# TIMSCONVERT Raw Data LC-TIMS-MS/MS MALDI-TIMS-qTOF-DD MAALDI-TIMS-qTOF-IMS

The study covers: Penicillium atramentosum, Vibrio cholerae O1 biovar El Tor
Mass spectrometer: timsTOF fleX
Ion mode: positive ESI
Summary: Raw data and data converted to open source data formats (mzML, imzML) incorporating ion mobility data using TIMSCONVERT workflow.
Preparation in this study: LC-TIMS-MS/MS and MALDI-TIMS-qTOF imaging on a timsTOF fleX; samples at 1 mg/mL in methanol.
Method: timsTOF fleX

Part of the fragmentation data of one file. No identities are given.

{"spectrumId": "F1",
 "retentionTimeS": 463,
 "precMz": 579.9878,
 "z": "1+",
 "ms2": [[102.0694,5127],[124.0820,8149],[131.0910,10000],[133.0833,5547],[133.0870,5630],[133.0888,9746],[133.0906,7354],[146.0950,5586],[147.1015,7563],[147.1034,6260],[149.1150,4873],[153.1030,4873],[177.1105,6807],[177.1147,4873],[191.1315,6177],[215.1578,5293],[219.1468,4749],[234.8342,5127],[264.8468,4917],[288.8551,6050],[293.7232,4707],[299.9854,5376],[309.2050,5083],[323.9001,5420],[338.2268,9624],[347.2255,4832],[351.7395,5254],[533.8374,5586]]}

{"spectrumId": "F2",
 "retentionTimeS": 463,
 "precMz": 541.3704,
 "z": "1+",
 "ms2": [[96.0338,4277],[103.0777,3608],[124.0837,10000],[124.0855,4897],[153.1069,6494],[160.1111,4846],[173.1247,3711],[175.1245,4124],[205.1407,5723],[243.8279,5103],[270.1762,4485],[285.6919,5054],[296.8596,6548],[299.1812,5518],[303.1824,4175],[314.1709,4485],[315.7133,4485],[321.8726,4536],[328.2116,3867],[349.1953,4536],[367.9771,5361],[385.9118,4124],[405.2683,3918],[418.7785,4897],[451.2477,3660],[452.7730,5566],[478.2948,4690],[488.6631,6187]]}

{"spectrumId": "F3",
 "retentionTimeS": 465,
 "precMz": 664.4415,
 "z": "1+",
 "ms2": [[101.0629,4915],[102.0694,5044],[109.0764,10000],[124.0855,3804],[127.0747,5259],[131.0910,3975],[133.0815,3931],[161.1165,3804],[264.1786,3975],[275.9419,4956],[312.8782,4614],[328.9621,4146],[334.8929,5088],[339.2302,5430],[369.7222,4316],[404.9248,5386],[430.9670,4146],[434.4580,5557],[440.3010,4102],[445.9694,6240],[463.3113,3931],[531.0151,4402],[561.8533,5259],[633.7518,4443],[648.7417,3931],[649.9014,5171],[656.7883,4146],[657.7606,4060]]}

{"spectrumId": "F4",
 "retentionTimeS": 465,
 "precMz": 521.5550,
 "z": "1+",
 "ms2": [[117.0842,1154],[133.0888,10000],[169.0179,2732],[178.1235,3655],[211.1251,4539],[240.2974,769],[249.1720,2615],[252.1493,1692],[253.1892,1808],[262.1355,3577],[277.1876,3616],[285.1500,3076],[301.9675,1500],[327.6937,2500],[343.4168,5347],[365.2057,2615],[375.7508,3193],[385.2447,2769],[387.8887,3230],[389.2157,769],[418.2613,3000],[420.7146,1346],[464.3187,3962],[479.2803,3999],[496.2835,1692],[509.3053,2847],[510.2972,1692],[518.3032,3115]]}

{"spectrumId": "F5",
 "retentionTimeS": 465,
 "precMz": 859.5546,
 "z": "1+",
 "ms2": [[101.0613,3179],[102.0694,2430],[103.0745,5562],[109.0764,3342],[110.0805,2056],[117.0552,2009],[117.0911,4111],[129.0921,2383],[131.1109,2944],[133.0870,10000],[133.0888,4485],[164.1333,2056],[177.1126,2150],[222.1420,2267],[228.1479,2781],[292.6923,2639],[303.2155,2781],[343.7331,2290],[386.2689,2032],[403.2698,3691],[438.8068,2009],[466.3196,3015],[599.3895,1963],[768.5116,2103],[857.5743,2710],[857.9121,3108],[857.9167,2966],[859.5560,2079]]}

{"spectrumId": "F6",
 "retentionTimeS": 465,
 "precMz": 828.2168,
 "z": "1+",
 "ms2": [[101.0597,2798],[102.0678,4382],[103.0777,4678],[109.0781,2153],[117.0911,2030],[117.0928,1956],[124.0802,2524],[124.0837,4753],[131.1091,2252],[133.0851,2450],[133.0870,10000],[133.0888,6064],[133.0906,4653],[135.0925,2030],[138.0974,2104],[147.0995,2228],[147.1072,2351],[171.0992,2178],[173.1227,2004],[366.7444,2549],[409.7823,2302],[410.2687,2054],[424.2909,2649],[445.9694,2798],[477.3138,2401],[822.8822,2129],[828.2172,3416],[828.2218,3342]]}

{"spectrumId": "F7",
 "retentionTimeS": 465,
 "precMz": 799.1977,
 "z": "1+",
 "ms2": [[101.0597,862],[101.0613,3987],[102.0678,1205],[102.0694,1691],[103.0745,983],[103.0761,3306],[103.0777,1448],[109.0764,950],[116.0826,828],[116.0843,1024],[124.0820,1536],[129.0939,1226],[129.0957,1576],[131.0711,1381],[131.0910,1003],[133.0870,10000],[133.0888,6001],[133.0906,1791],[147.1034,1515],[147.1053,1044],[173.1185,1373],[177.1126,983],[177.1147,1469],[177.1168,1340],[191.1359,1212],[709.1444,855],[799.2017,1118],[799.2062,1569]]}

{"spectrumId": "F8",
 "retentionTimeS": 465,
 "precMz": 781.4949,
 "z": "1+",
 "ms2": [[101.0629,2192],[102.0694,2808],[103.0777,2661],[103.0809,2192],[109.0764,4971],[117.0876,2310],[129.0975,2808],[131.0729,2135],[133.0870,10000],[177.1126,2135],[177.1168,2339],[257.1726,3101],[279.1854,2368],[323.7295,2222],[330.2159,2192],[343.2294,2808],[367.7347,2720],[448.2951,2603],[477.8249,2749],[479.3183,3042],[486.9808,2310],[504.5980,2164],[514.0201,2690],[557.3636,2427],[589.3688,2310],[594.3975,2339],[652.4177,3042],[713.4771,2368]]}

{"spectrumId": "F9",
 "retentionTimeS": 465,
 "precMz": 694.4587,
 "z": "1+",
 "ms2": [[101.0613,3391],[102.0694,3713],[103.0761,2395],[109.0764,5273],[109.0781,2491],[124.0820,5547],[124.0837,4019],[131.1109,2491],[133.0851,2781],[133.0870,8330],[133.0888,10000],[133.0906,4131],[147.1034,5723],[177.1126,4019],[177.1147,5708],[177.1168,2460],[265.8275,2732],[279.1854,4968],[285.7000,2267],[312.9648,2139],[328.6813,2202],[338.2297,2251],[403.0191,2235],[423.9980,2139],[448.2851,2942],[461.0351,2202],[472.3037,2283],[505.5072,2219]]}

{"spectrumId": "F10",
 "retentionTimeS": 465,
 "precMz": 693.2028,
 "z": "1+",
 "ms2": [[101.0613,3503],[102.0678,3560],[102.0694,8438],[103.0761,4312],[103.0777,8398],[109.0781,2042],[124.0820,3816],[124.0837,2651],[131.0910,2198],[133.0851,2725],[133.0870,7178],[133.0888,10000],[133.0906,2610],[134.0897,1858],[134.0915,2327],[147.1053,2014],[177.1126,2070],[178.1172,1929],[257.1675,2070],[264.1760,1830],[349.2396,1943],[364.2309,2184],[377.0016,1929],[391.2698,1986],[394.2701,2156],[411.0244,2397],[625.3895,1858],[691.4763,3035]]}

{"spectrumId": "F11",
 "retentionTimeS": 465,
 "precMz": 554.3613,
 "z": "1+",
 "ms2": [[101.0613,10000],[102.0678,5923],[103.0761,7935],[133.0870,7720],[147.1015,8857],[166.0968,6523],[177.1168,6411],[187.1241,7012],[191.1337,5435],[197.1334,5977],[241.1604,5488],[259.1454,6250],[260.8399,7393],[264.1888,6089],[285.1767,6958],[289.1533,6089],[290.2049,7173],[299.3562,7339],[317.9805,7012],[334.1906,7446],[343.9031,6089],[354.7065,6577],[359.7541,5542],[378.2637,6030],[491.8192,5381],[497.3225,6304],[521.9793,6738],[535.3537,5435]]}

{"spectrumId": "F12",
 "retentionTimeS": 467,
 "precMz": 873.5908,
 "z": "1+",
 "ms2": [[103.0761,8443],[109.1160,4555],[116.0792,3166],[116.0843,6224],[124.0380,3166],[129.0921,2832],[131.0946,3779],[133.0851,8725],[133.0870,8166],[133.0888,9723],[134.0897,3779],[144.0793,5610],[146.0950,5887],[147.0957,5279],[147.0995,7054],[147.1034,3223],[157.0902,3890],[173.1206,3112],[177.1147,4113],[191.1315,5000],[198.1376,4002],[219.1632,5000],[367.2318,2611],[422.2816,3779],[745.9391,2944],[873.5908,2889],[873.5955,10000],[873.6001,7444]]}

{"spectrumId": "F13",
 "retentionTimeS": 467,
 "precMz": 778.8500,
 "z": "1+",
 "ms2": [[101.0613,4434],[103.0761,6406],[103.0793,7930],[109.0764,4976],[113.0634,4531],[116.0826,5371],[131.0747,4236],[131.1054,4531],[133.0833,5420],[133.0870,7388],[133.0888,9160],[133.0906,8569],[146.0931,4778],[147.1034,5269],[161.1185,10000],[182.1255,5615],[197.1268,4236],[223.1535,4138],[308.2054,4285],[381.9330,4827],[396.2021,4778],[439.2571,5864],[446.9745,6797],[450.9691,4976],[518.0118,4434],[583.3878,4778],[619.9360,4385],[772.8196,4680]]}

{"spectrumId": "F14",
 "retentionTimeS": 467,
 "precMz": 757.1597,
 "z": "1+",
 "ms2": [[101.0613,7235],[101.0629,6070],[102.0678,4012],[102.0694,4716],[103.0761,5666],[103.0777,3387],[103.0793,5530],[109.0764,5259],[109.0781,4580],[116.0843,6206],[116.0877,3362],[131.0910,3226],[133.0851,3712],[133.0870,3633],[133.0888,10000],[147.1034,5205],[177.1126,3712],[177.1147,3117],[295.1875,3551],[341.2065,3117],[356.9153,3171],[422.9541,3035],[461.2964,5341],[536.3450,3497],[613.8054,3469],[755.1822,7348],[755.5123,5123],[755.5209,3469]]}

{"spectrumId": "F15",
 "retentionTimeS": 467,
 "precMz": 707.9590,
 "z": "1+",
 "ms2": [[101.0597,1655],[101.0645,1597],[102.0678,3403],[102.0694,3882],[103.0777,1958],[109.0748,2646],[109.0764,3286],[117.0911,1655],[124.0820,3521],[124.0837,2505],[129.0903,2332],[131.0892,1609],[133.0870,10000],[133.0888,5698],[133.0906,1597],[147.1015,1923],[147.1034,1993],[191.1315,1609],[293.2008,2424],[333.2293,1970],[342.9016,2773],[366.2241,1678],[380.9115,2028],[389.2562,2063],[412.0182,2179],[424.4862,1632],[456.5536,1643],[504.0905,2551]]}

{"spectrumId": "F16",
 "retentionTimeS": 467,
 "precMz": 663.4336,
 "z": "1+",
 "ms2": [[102.0694,2632],[102.0710,4226],[103.0761,2827],[124.0837,4492],[129.0939,3140],[133.0888,10000],[147.1015,2681],[147.1053,2754],[177.1126,2803],[235.1564,2656],[261.1846,3745],[303.1797,3020],[353.9925,2656],[356.2170,2610],[372.2516,3455],[374.9792,2803],[383.2560,3069],[392.9407,2681],[393.2603,2610],[394.9952,2656],[402.9462,2681],[419.2605,2585],[421.2853,2585],[466.9648,2947],[543.6968,2681],[656.4441,8286],[658.1093,2754],[663.4428,2632]]}

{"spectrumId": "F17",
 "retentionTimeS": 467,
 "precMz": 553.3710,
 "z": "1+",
 "ms2": [[101.0613,2964],[103.0761,2222],[103.0777,4834],[123.0947,1949],[131.0910,2300],[131.1054,1910],[133.0870,10000],[133.0888,4368],[147.1034,2476],[151.0879,2008],[169.1145,2534],[177.1147,8521],[177.1168,2164],[178.1172,1949],[189.1312,2106],[193.1182,2515],[202.1190,2047],[203.1493,2710],[230.1598,2710],[249.1720,3782],[254.8338,2476],[258.8454,2145],[260.1615,2358],[321.2096,3120],[323.2094,1930],[323.8773,2417],[404.7341,2339],[462.9780,1930]]}

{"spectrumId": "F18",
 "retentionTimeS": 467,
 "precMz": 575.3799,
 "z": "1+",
 "ms2": [[101.0597,3613],[102.0694,3271],[102.0710,3193],[103.0761,8691],[103.0777,7563],[109.0764,10000],[117.0928,3220],[129.0921,3979],[131.0910,2983],[133.0851,4031],[133.0870,4817],[133.0888,3403],[134.0915,4058],[205.1475,3376],[211.1388,3298],[294.1974,3115],[301.1717,2932],[301.1963,3115],[311.2089,3718],[328.1945,3403],[328.9019,3088],[335.7234,3325],[341.9044,3193],[384.7393,3167],[395.2685,3142],[425.2842,3481],[510.3293,3142],[573.1354,3010]]}

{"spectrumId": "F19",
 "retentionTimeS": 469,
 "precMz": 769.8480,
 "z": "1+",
 "ms2": [[101.0597,2913],[101.0613,3118],[102.0694,3376],[102.0710,3062],[103.0777,3691],[109.0764,7549],[109.0781,2986],[116.0826,2208],[116.0860,2134],[129.0939,2134],[133.0870,10000],[133.0888,2893],[133.0906,3413],[133.1015,2189],[145.1054,2059],[147.1034,5010],[147.1053,3691],[151.0879,3357],[177.1168,3433],[271.1850,2078],[337.2510,2078],[347.9768,2189],[358.7297,2078],[498.9591,2374],[528.0151,2430],[537.3373,2412],[605.9340,2208],[769.8527,3989]]}

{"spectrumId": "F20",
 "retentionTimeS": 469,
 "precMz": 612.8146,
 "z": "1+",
 "ms2": [[101.0613,2449],[102.0678,3284],[102.0694,2522],[103.0777,3784],[103.0793,2185],[109.0764,2273],[124.0820,2595],[129.0921,3738],[131.0892,2903],[131.1091,2302],[133.0870,10000],[133.0888,9282],[133.0906,4399],[177.1126,2068],[221.1421,2317],[241.1530,2097],[241.1555,2141],[310.0169,2126],[319.8826,2888],[335.2169,2200],[363.4381,2346],[401.2699,2288],[404.0413,2126],[420.0504,2244],[430.4816,2141],[438.9061,2258],[489.3341,2170],[610.4000,2390]]}

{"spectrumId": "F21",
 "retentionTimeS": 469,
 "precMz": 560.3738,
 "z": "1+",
 "ms2": [[102.0630,2312],[102.0662,2233],[102.0694,2352],[109.0764,1600],[109.0781,2134],[133.0870,3972],[133.0888,10000],[146.0950,2036],[153.1011,1976],[160.1131,1877],[171.1116,2134],[175.0973,1957],[175.1370,2391],[177.1126,2668],[177.1147,4724],[177.1168,2688],[182.1255,2213],[190.1257,2430],[191.1293,1699],[197.1268,1917],[204.1393,1621],[226.1497,1621],[235.1564,3755],[238.1514,1818],[241.1579,3201],[293.2008,2490],[299.1921,1798],[411.2647,2411]]}

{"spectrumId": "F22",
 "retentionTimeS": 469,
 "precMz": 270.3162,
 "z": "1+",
 "ms2": [[186.2216,373],[186.2259,421],[270.3139,2927],[270.3165,5405],[270.3191,10000]]}

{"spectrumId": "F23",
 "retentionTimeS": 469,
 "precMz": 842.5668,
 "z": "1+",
 "ms2": [[101.0613,1375],[102.0694,2476],[103.0761,2200],[103.0777,3000],[103.0825,1425],[124.0802,2825],[124.0837,2175],[129.0903,1825],[133.0870,5923],[133.0888,10000],[133.0906,2849],[153.1011,1000],[182.1255,3899],[185.0761,1625],[191.1359,850],[367.2318,1225],[397.2723,2075],[404.7500,2075],[408.7721,2776],[417.2826,1875],[483.3122,2150],[593.8967,1875],[632.4356,1324],[660.4342,1375],[733.4667,1200],[793.5381,1650],[838.5455,2250],[842.5726,2100]]}

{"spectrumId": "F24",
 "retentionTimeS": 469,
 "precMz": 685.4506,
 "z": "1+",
 "ms2": [[101.0629,3442],[102.0694,3770],[103.0777,6851],[113.0600,2169],[129.0921,3066],[133.0870,10000],[133.0888,6689],[133.0906,2397],[135.1035,2349],[147.1015,3279],[147.1053,5874],[177.1147,2169],[177.1168,2708],[363.2484,2007],[380.7635,2120],[387.2696,4290],[416.0343,2153],[435.2983,2725],[453.7823,2235],[456.0641,2104],[500.3331,2317],[504.6619,2186],[577.3955,2529],[679.9518,1990],[680.4546,3164],[681.4401,2448],[685.4516,2627],[685.4557,2693]]}

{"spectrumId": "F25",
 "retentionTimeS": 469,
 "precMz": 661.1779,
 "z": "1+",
 "ms2": [[101.0597,1423],[101.0613,2581],[102.0678,3984],[102.0694,2057],[103.0777,1332],[109.0748,1533],[109.0781,5703],[115.0786,1285],[129.0921,2278],[129.0939,1836],[131.1073,1377],[133.0870,10000],[133.0888,5234],[133.0906,1277],[138.0974,1984],[147.1015,1267],[147.1034,2791],[177.1147,2029],[334.2223,1295],[357.9998,1580],[371.2431,1874],[371.7578,1285],[399.2623,1414],[402.2708,1533],[410.0191,1433],[445.0555,1414],[461.0419,1285],[638.4228,1322]]}

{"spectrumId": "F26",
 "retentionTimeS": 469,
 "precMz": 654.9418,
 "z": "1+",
 "ms2": [[101.0613,10000],[103.0777,5586],[124.0820,3987],[129.0939,5688],[131.0892,7061],[131.0910,6406],[133.0851,4346],[133.0870,9087],[133.0888,6470],[133.0906,4248],[211.1457,5786],[249.8060,5132],[264.1837,4019],[269.1875,4380],[278.1961,5034],[317.8847,4019],[321.2265,3955],[350.2473,4707],[362.9803,5361],[365.2540,3955],[366.9200,4478],[371.2187,4182],[381.7570,3889],[387.0146,3889],[425.0333,4084],[434.0793,3792],[549.3269,4346],[653.4272,4673]]}

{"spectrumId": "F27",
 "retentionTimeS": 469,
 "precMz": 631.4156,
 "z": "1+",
 "ms2": [[102.0694,8975],[103.0761,5454],[124.0802,4783],[133.0870,10000],[133.0888,8813],[240.1577,4426],[261.1616,4111],[284.8592,4980],[309.9529,4465],[343.9705,4546],[353.9836,4465],[367.8438,4980],[368.7475,4705],[387.9323,4111],[390.2701,5415],[394.2544,6006],[405.0330,5176],[411.7488,7588],[429.2399,5298],[438.0788,6284],[454.8972,6562],[459.8043,4309],[474.7831,5298],[477.0480,4072],[478.9067,4585],[551.6813,4111],[580.7076,4111],[601.6355,4861]]}

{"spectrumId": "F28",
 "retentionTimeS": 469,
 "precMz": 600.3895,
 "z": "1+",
 "ms2": [[103.0761,4768],[117.0911,4500],[121.0588,4885],[131.0928,4116],[133.0833,4077],[133.0851,4692],[133.0870,8501],[133.0888,7617],[133.0906,5732],[147.1034,7002],[147.1053,10000],[173.1227,4614],[177.1126,7075],[177.1147,6694],[278.1856,6079],[290.2022,4077],[309.7081,5425],[309.8694,4578],[319.7244,4614],[319.9646,4153],[327.8596,4768],[344.9882,5884],[353.9093,5000],[360.2488,4270],[368.9235,4692],[376.0081,5308],[445.9661,4922],[479.3287,6270]]}

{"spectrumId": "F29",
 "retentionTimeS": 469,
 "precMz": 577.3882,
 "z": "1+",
 "ms2": [[101.0613,10000],[102.0822,4377],[124.0802,5459],[133.0888,7188],[173.1206,4377],[175.1161,4377],[221.8053,6812],[231.1245,5459],[285.6973,5083],[296.6963,4866],[317.8481,4973],[325.8740,7026],[339.2186,7676],[369.9076,4973],[397.2314,4434],[410.2591,5137],[414.8876,5513],[418.2710,5405],[421.9959,6001],[443.2970,5190],[480.2979,4866],[482.8156,5786],[506.6661,6162],[511.7940,4434],[512.7883,4595],[541.6832,6431],[562.6176,4434],[575.7108,5894]]}

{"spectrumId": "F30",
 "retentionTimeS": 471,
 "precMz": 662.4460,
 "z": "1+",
 "ms2": [[102.0694,3010],[103.0761,3997],[103.0777,6040],[127.0783,2976],[129.0939,3030],[133.0870,3137],[133.0888,10000],[242.1602,2168],[275.8238,2114],[279.1828,2025],[286.9514,2401],[294.2028,2258],[301.7122,3171],[303.8735,2007],[307.1992,2993],[313.8853,2025],[323.8716,2384],[343.9031,2510],[358.2360,2007],[358.2480,2025],[399.0129,2061],[416.6727,2097],[427.0426,2688],[450.9758,2544],[461.0555,2401],[470.2831,2133],[536.0231,2025],[657.9308,2366]]}

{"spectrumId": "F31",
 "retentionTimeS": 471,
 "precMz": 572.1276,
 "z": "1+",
 "ms2": [[101.0597,7446],[102.0694,3250],[102.0710,4695],[103.0761,4360],[103.0777,3445],[116.0843,5278],[117.0928,3333],[133.0870,6665],[133.0888,10000],[146.0950,3193],[177.1147,4028],[209.1276,3250],[239.1694,3306],[275.8422,4612],[297.1919,3445],[297.8543,3555],[298.1844,3362],[312.7161,3750],[312.8950,3333],[316.2021,3528],[321.1642,3833],[323.7238,4307],[342.7319,3362],[352.9111,3223],[367.9135,3833],[388.0132,3862],[397.4424,3362],[411.2904,3362]]}

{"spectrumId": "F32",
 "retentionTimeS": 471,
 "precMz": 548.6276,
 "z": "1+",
 "ms2": [[101.0613,4089],[103.0761,7700],[138.0956,3418],[177.1147,10000],[193.9888,3994],[202.1190,3164],[211.1457,5718],[246.1753,3418],[279.1960,3228],[284.2035,4473],[285.1820,5908],[294.2055,3833],[294.9432,3706],[306.2029,3291],[315.0202,3481],[315.7218,3323],[321.9492,3865],[332.2146,3323],[338.7298,3611],[341.2210,3547],[352.2465,4185],[371.2522,4377],[377.9902,3994],[393.2509,3386],[401.9349,3354],[497.8055,3259],[532.3415,3164],[545.3784,3770]]}

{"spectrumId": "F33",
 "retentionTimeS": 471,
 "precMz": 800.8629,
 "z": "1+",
 "ms2": [[102.0694,3254],[103.0761,8286],[103.0777,4348],[109.0748,8013],[109.0781,8286],[116.0860,4487],[117.0911,4109],[124.0820,4246],[124.0837,3630],[129.0921,6128],[131.1109,4829],[133.0870,7021],[133.0888,10000],[138.0993,3391],[177.1168,3425],[189.1442,4932],[278.2040,4177],[308.7216,6782],[323.2235,3013],[387.7518,3115],[456.3139,4211],[463.8080,4280],[616.9022,3528],[756.9985,3013],[793.1821,3562],[798.5452,3115],[798.8756,3254],[799.2151,5239]]}

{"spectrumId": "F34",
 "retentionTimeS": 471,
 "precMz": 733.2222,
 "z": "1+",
 "ms2": [[101.0597,1094],[101.0613,2249],[102.0694,1549],[102.0710,1482],[103.0761,1407],[103.0777,2717],[103.0793,1780],[109.0748,1891],[109.0764,2100],[109.0781,1504],[117.0928,3044],[117.0945,1154],[124.0820,1094],[124.0837,1087],[129.0921,2964],[133.0870,10000],[133.0888,8599],[133.0906,2673],[146.0969,1511],[147.1034,1475],[147.1053,2390],[177.1147,1259],[177.1168,2361],[191.1293,1393],[313.6865,1013],[413.9193,1020],[419.7622,1214],[435.9613,1340]]}

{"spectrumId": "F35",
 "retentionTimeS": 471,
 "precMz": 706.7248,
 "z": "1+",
 "ms2": [[101.0597,4580],[101.0613,4204],[101.0629,3086],[102.0694,4827],[109.0781,3152],[129.0939,2825],[133.0870,10000],[133.0888,3152],[145.1054,2036],[147.1034,4482],[235.1588,2808],[249.1745,2578],[253.1641,2332],[254.1784,2118],[279.1828,2365],[293.1954,2479],[338.7298,2233],[362.2521,2151],[396.7465,2250],[397.7670,2595],[418.7979,2184],[433.2829,2168],[445.5390,2578],[477.5762,2036],[608.9056,2069],[701.9667,3152],[703.2107,2808],[706.7310,2233]]}

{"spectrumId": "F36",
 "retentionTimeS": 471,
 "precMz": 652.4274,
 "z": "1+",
 "ms2": [[101.0597,1420],[101.0613,2152],[101.0629,2820],[102.0678,2559],[102.0694,5679],[103.0761,5024],[103.0777,2253],[109.0764,3311],[116.0843,1949],[117.0928,2098],[124.0820,1318],[129.0921,2654],[131.0910,2629],[133.0833,1401],[133.0851,3857],[133.0870,7935],[133.0888,10000],[133.0906,2480],[147.1015,1329],[147.1034,2886],[147.1053,1598],[177.1126,1807],[177.1147,1455],[177.1168,1556],[205.1452,1569],[353.7428,1449],[590.3897,1335],[647.4423,1431]]}

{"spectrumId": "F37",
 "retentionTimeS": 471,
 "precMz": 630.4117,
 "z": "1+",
 "ms2": [[101.0613,2517],[102.0694,4102],[109.0748,3447],[117.0928,1993],[133.0870,10000],[133.0888,7271],[147.1015,2942],[177.1147,3660],[191.1315,3350],[204.1415,2385],[249.8410,2009],[284.8352,1993],[338.9654,2451],[342.8987,2124],[372.7426,2173],[376.9955,2336],[379.4572,2075],[398.7635,2664],[400.2575,2009],[401.9476,2255],[406.0322,2402],[409.0117,2336],[411.8258,2059],[412.7884,2124],[417.0663,2272],[419.4709,2434],[423.6791,2272],[428.2615,2222]]}

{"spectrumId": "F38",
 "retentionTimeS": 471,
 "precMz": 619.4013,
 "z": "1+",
 "ms2": [[101.0613,5566],[102.0678,7656],[109.0748,6274],[131.1091,5273],[133.0870,10000],[133.0888,9165],[146.0969,5190],[177.1147,5356],[182.1234,8911],[197.1290,5483],[286.1996,6987],[289.1882,7153],[290.7059,6235],[296.1685,5273],[313.8937,6191],[325.8825,5483],[349.7093,8115],[368.2531,6191],[368.2561,7910],[368.2621,6108],[368.7596,5103],[370.7500,5732],[383.9957,5312],[387.9229,5273],[390.7573,5146],[430.4915,5566],[450.7845,6611],[519.6892,7490]]}

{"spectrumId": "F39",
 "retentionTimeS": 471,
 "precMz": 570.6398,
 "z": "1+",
 "ms2": [[101.0629,10000],[102.0678,9365],[103.0761,6665],[109.0764,6245],[133.0870,6294],[133.0888,6562],[214.8195,6826],[231.1389,6084],[234.8270,6401],[244.1488,5820],[245.1647,6294],[262.1764,6401],[298.8697,7725],[302.8771,8623],[316.2077,6245],[319.8713,7515],[320.9547,5713],[324.9589,6455],[346.2191,6245],[359.2387,6719],[377.2532,6509],[380.2456,6084],[472.3106,6455],[477.9873,6348],[499.6724,7300],[524.6870,5820],[529.6941,6348],[542.0804,6509]]}

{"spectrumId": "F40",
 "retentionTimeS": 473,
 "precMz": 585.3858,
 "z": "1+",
 "ms2": [[101.0597,3633],[102.0758,5757],[109.0781,5142],[133.0870,10000],[133.0888,8247],[134.0897,3674],[146.0893,3469],[146.0969,5020],[153.1030,4897],[168.1069,3550],[171.1034,4409],[175.1015,3511],[177.1168,7876],[197.1290,4653],[206.1333,4612],[214.8218,5918],[221.1468,4448],[226.1521,3591],[227.1513,4285],[240.1651,4695],[250.1733,3918],[302.8744,4775],[316.1993,4163],[328.2116,5713],[347.7174,3389],[372.7457,3347],[454.7995,3389],[455.8077,3633]]}

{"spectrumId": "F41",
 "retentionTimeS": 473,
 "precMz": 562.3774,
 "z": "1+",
 "ms2": [[102.0678,4053],[102.0694,10000],[103.0761,4077],[109.0781,3542],[124.0820,3567],[133.0870,3933],[133.0888,5293],[133.0924,5244],[146.0950,2695],[177.1147,2766],[197.7885,3252],[248.1653,2937],[263.1676,2766],[263.1727,2500],[264.1786,5220],[270.1788,3010],[279.1986,3035],[285.1793,2451],[288.1975,3447],[305.3766,2598],[309.2216,2913],[309.8722,3325],[309.8778,2986],[315.2166,4321],[322.8941,2500],[375.9928,2839],[388.8604,2524],[395.2654,3228]]}

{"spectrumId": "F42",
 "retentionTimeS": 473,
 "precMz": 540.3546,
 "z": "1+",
 "ms2": [[99.1010,6694],[103.0761,10000],[129.0921,4448],[133.0888,4009],[133.0906,4141],[147.1015,4009],[177.1147,6782],[178.0982,4448],[216.8067,5376],[220.1492,5903],[246.1554,5903],[256.1751,6035],[272.8322,5200],[277.1665,4714],[283.1920,3965],[319.9476,5288],[335.2053,4978],[342.2318,4626],[348.7407,4758],[351.2032,4053],[352.2375,4448],[382.8446,6650],[419.9241,4714],[458.7815,4185],[499.5487,5376],[501.3340,4846],[515.9961,3921],[536.5976,5024]]}

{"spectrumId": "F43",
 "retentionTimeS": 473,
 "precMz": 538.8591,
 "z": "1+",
 "ms2": [[102.0678,4187],[102.0694,4465],[111.0843,5723],[124.0837,4280],[133.0870,10000],[135.0907,4187],[174.0783,5068],[182.1277,4604],[206.1355,4697],[216.1371,4697],[231.1510,4697],[275.1890,5674],[278.8634,4976],[289.8578,5347],[292.7085,4187],[314.6921,4045],[350.7266,5210],[352.2435,4651],[370.2299,5674],[391.2698,3953],[406.2360,4604],[419.9370,4790],[434.2439,4465],[441.2997,5303],[454.2840,3906],[474.3115,5581],[495.2912,4604],[496.7976,4512]]}

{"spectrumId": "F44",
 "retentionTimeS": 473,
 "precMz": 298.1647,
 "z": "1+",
 "ms2": [[97.0290,718],[108.0440,732],[111.0460,401],[112.0407,438],[124.0433,490],[125.0238,703],[126.0206,594],[148.0421,651],[148.0440,522],[149.0957,384],[152.0373,626],[169.0405,1119],[184.0607,1008],[184.0628,2379],[184.0650,1901],[185.0675,416],[198.0775,1428],[208.0640,552],[212.0928,624],[212.0952,723],[250.1058,381],[265.1324,624],[280.1553,2274],[280.1580,10000],[280.1606,1606],[281.1639,1114],[298.1653,4622],[298.1680,4846]]}

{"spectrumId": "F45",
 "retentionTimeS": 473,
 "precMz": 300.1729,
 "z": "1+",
 "ms2": [[109.0286,752],[110.0275,718],[112.0490,699],[124.0397,676],[124.0415,823],[137.0243,695],[140.0374,1108],[141.0415,1061],[182.0466,771],[184.0607,1404],[184.0628,3867],[184.0650,1532],[184.0671,933],[185.0632,752],[185.0654,4233],[185.0675,3621],[194.0460,771],[195.0533,833],[198.0797,1494],[266.1342,766],[266.1368,1261],[281.1560,4011],[281.1587,4106],[281.1613,10000],[281.1639,4111],[282.1612,1284],[300.1715,1061],[300.1742,918]]}

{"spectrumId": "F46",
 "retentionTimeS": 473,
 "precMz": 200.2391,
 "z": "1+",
 "ms2": [[200.2363,2224],[200.2385,9912],[200.2407,10000],[200.2430,3801],[200.2452,2469]]}

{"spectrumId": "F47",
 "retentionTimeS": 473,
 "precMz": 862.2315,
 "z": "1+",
 "ms2": [[101.0597,4094],[101.0613,4016],[101.0629,2876],[102.0678,2954],[102.0694,8267],[103.0745,2332],[103.0777,2771],[103.0793,3679],[109.0764,2306],[109.0797,4949],[113.0617,3057],[123.0929,2332],[124.0820,4456],[129.0939,7461],[129.0957,2228],[131.0873,2410],[133.0851,4197],[133.0888,10000],[133.0906,7539],[134.0934,5000],[173.1081,2383],[177.1126,2253],[177.1168,5415],[273.1664,3367],[321.7224,2332],[556.3679,2280],[651.0984,2668],[753.4938,3032]]}

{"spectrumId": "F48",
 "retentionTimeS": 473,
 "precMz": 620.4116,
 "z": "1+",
 "ms2": [[102.0694,5615],[109.0764,10000],[109.0781,7354],[133.0870,6885],[133.0888,9458],[133.0906,4421],[177.1168,8696],[215.1300,6016],[221.8053,4167],[255.8237,4167],[257.1675,4819],[298.2062,4312],[302.6984,4131],[309.7165,4275],[312.8586,4639],[323.2150,4385],[337.7155,4238],[347.7204,6157],[348.7407,4492],[358.7327,4385],[364.9067,4746],[369.2453,7139],[385.8528,4167],[405.4624,4746],[406.9880,6089],[407.0199,5034],[444.3057,7065],[561.3702,4746]]}

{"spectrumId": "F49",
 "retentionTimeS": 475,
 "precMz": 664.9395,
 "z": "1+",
 "ms2": [[101.0629,1804],[102.0678,2673],[102.0694,4216],[103.0761,1543],[103.0777,2369],[103.0793,1172],[109.0748,1467],[109.0764,1214],[109.0781,2117],[117.0928,1113],[117.0945,1644],[124.0837,3230],[133.0851,1299],[133.0870,10000],[133.0888,5200],[133.0906,2756],[146.0969,1450],[147.1053,1265],[177.1147,1737],[197.1312,1138],[279.1854,1205],[283.1601,1256],[354.2334,1163],[361.9695,1357],[366.2483,1290],[424.0891,1172],[441.5354,1163],[447.1081,1105]]}

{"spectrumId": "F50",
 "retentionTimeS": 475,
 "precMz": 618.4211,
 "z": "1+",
 "ms2": [[101.0597,3865],[102.0678,5190],[107.0738,3081],[116.0843,3027],[131.0910,3242],[133.0870,4163],[133.0888,10000],[211.1434,3298],[279.6953,3081],[284.1955,3054],[322.8912,3271],[323.2150,3567],[337.2336,3918],[363.7485,3433],[382.2635,3298],[383.2467,4297],[391.9421,3540],[399.9099,3054],[401.9476,3000],[406.2806,3271],[406.9530,3027],[432.2638,3918],[481.8126,3242],[501.3375,5405],[502.3394,3594],[613.3983,3730],[614.9060,5376],[615.1568,5000]]}

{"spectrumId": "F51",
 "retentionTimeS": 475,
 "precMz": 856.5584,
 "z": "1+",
 "ms2": [[101.0597,10000],[102.0678,4421],[103.0777,5054],[109.0748,4368],[117.0911,4841],[129.0921,4526],[131.0711,8843],[138.0974,7314],[153.0952,4316],[165.1004,6055],[190.1387,5420],[205.1430,4946],[293.1927,4158],[305.8518,4790],[306.2001,6475],[306.7285,5737],[319.8713,5474],[347.9060,6157],[355.2424,4685],[377.9288,4946],[399.2560,4473],[423.2726,6157],[424.7825,3999],[491.9769,4263],[503.3457,4895],[505.3295,5156],[545.0205,4736],[797.1748,5264]]}
